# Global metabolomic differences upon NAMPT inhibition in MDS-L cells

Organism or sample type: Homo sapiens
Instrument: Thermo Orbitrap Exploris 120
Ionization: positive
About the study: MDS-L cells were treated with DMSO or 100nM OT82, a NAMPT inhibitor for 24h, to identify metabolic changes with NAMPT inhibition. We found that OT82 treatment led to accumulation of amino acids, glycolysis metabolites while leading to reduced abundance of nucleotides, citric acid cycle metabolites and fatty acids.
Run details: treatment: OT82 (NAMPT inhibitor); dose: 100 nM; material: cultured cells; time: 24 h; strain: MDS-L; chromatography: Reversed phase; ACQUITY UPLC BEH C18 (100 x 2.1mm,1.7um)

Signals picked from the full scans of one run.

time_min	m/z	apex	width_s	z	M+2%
2.12	182.962	4.6e4	3	-	-
2.12	171.186	4.5e4	6	-	-
2.12	164.930	4.3e4	6	-	-
2.12	774.543	3.4e4	3	-	-
2.12	407.241	3.2e4	2	-	-
2.12	230.248	2.8e4	3	-	-
2.12	433.220	2.6e4	1	-	-
2.13	216.923	3.4e5	8	-	-
2.13	256.300	2.0e5	4	1	-
2.13	192.138	1.6e5	2	-	-
2.13	90.008	1.3e5	3	-	-
2.13	323.183	9.6e4	3	-	-
2.13	281.151	8.8e4	1	-	-
2.13	272.258	7.5e4	2	-	-
2.13	346.223	5.9e4	2	-	-
2.13	618.090	5.9e4	1	-	-
2.13	328.248	5.3e4	3	-	-
2.13	524.371	5.1e4	4	-	-
2.13	249.146	4.7e4	2	-	-
2.13	86.097	4.3e4	4	-	-
2.13	769.593	4.1e4	3	-	-
2.13	283.191	4.0e4	3	-	-
2.13	194.118	4.0e4	4	-	-
2.13	536.166	3.7e4	2	-	-
2.13	181.122	3.5e4	4	-	-
2.13	461.251	3.3e4	4	-	-
2.13	330.337	2.3e5	2	-	-
2.13	294.939	1.6e5	5	-	-
2.13	493.241	1.1e5	3	-	-
2.13	248.170	9.0e4	14	-	-
2.13	303.133	8.4e4	2	-	-
2.13	616.093	4.7e4	1	-	-
2.13	593.017	4.3e4	1	-	-
2.13	528.411	4.3e4	3	-	-
2.13	464.285	3.9e4	2	-	-
2.13	516.317	3.8e4	2	-	-
2.14	314.305	1.7e5	2	1	-
2.14	418.280	1.6e5	2	-	-
2.14	274.201	7.6e4	3	-	-
2.14	383.243	7.4e4	3	-	-
2.14	314.232	3.7e4	2	-	-
2.14	388.269	3.1e4	1	-	-
2.14	116.107	3.1e4	2	-	-
2.14	230.140	2.6e4	2	-	-
2.14	446.311	2.0e5	2	1	-
2.14	302.233	7.7e4	3	-	-
2.14	225.149	7.0e4	2	-	-
2.14	439.209	7.0e4	2	-	-
2.14	424.342	5.0e4	2	-	-
2.14	406.748	4.5e4	3	-	-
2.14	445.314	4.3e4	2	-	-
2.14	257.175	4.1e4	2	-	-
2.14	440.359	3.2e4	2	-	-
2.14	738.543	2.5e4	1	-	-
2.15	299.183	3.3e5	6	-	-
2.15	329.005	2.0e5	1	-	-
2.15	327.008	1.8e5	2	-	-
2.15	311.185	1.0e5	1	-	-
2.15	239.162	8.0e4	1	-	-
2.15	322.259	7.9e4	2	-	-
2.15	291.156	7.0e4	9	-	-
2.15	331.002	6.4e4	1	-	-
2.15	708.512	6.2e4	3	1	-
2.15	225.196	4.8e4	1	-	-
2.15	484.385	4.0e4	2	-	-
2.15	294.228	3.9e4	3	-	-
2.15	357.261	2.7e4	2	-	-
2.15	158.964	3.0e5	3	-	-
2.15	304.894	3.0e5	5	-	-
2.15	198.185	2.9e5	2	-	-
2.15	335.219	5.8e4	4	-	-
2.15	138.995	4.9e4	4	-	-
2.15	227.955	4.8e4	3	-	-
2.15	530.390	4.5e4	1	-	-
2.15	253.180	4.3e4	2	-	-
2.15	390.249	4.1e4	1	-	-
2.15	286.310	4.1e4	1	-	-
2.15	168.919	3.2e4	2	-	-
2.15	503.296	3.0e4	1	-	-
2.16	404.220	1.8e5	1	-	-
2.16	431.206	6.5e4	2	-	-
2.16	508.857	4.4e4	2	-	-
2.16	321.204	3.6e4	3	-	-
2.16	823.380	3.5e5	1	-	-
2.16	507.257	1.3e5	2	-	-
2.16	209.154	1.2e5	1	-	-
2.16	486.364	6.6e4	1	-	-
2.16	446.254	2.8e5	1	-	-
2.16	495.152	1.7e5	2	-	-
2.16	165.113	4.9e4	5	-	-
2.17	494.254	4.2e5	1	-	-
2.17	119.086	3.9e5	2	-	-
2.17	299.149	3.8e5	1	-	-
2.17	135.081	3.1e5	2	-	-
2.17	515.136	3.0e5	2	1	-
2.17	256.582	2.4e5	1	-	-
2.17	165.076	2.1e5	2	-	-
2.17	340.321	1.7e5	1	-	-
2.17	264.588	1.5e5	3	-	-
2.17	573.169	1.4e5	3	-	-
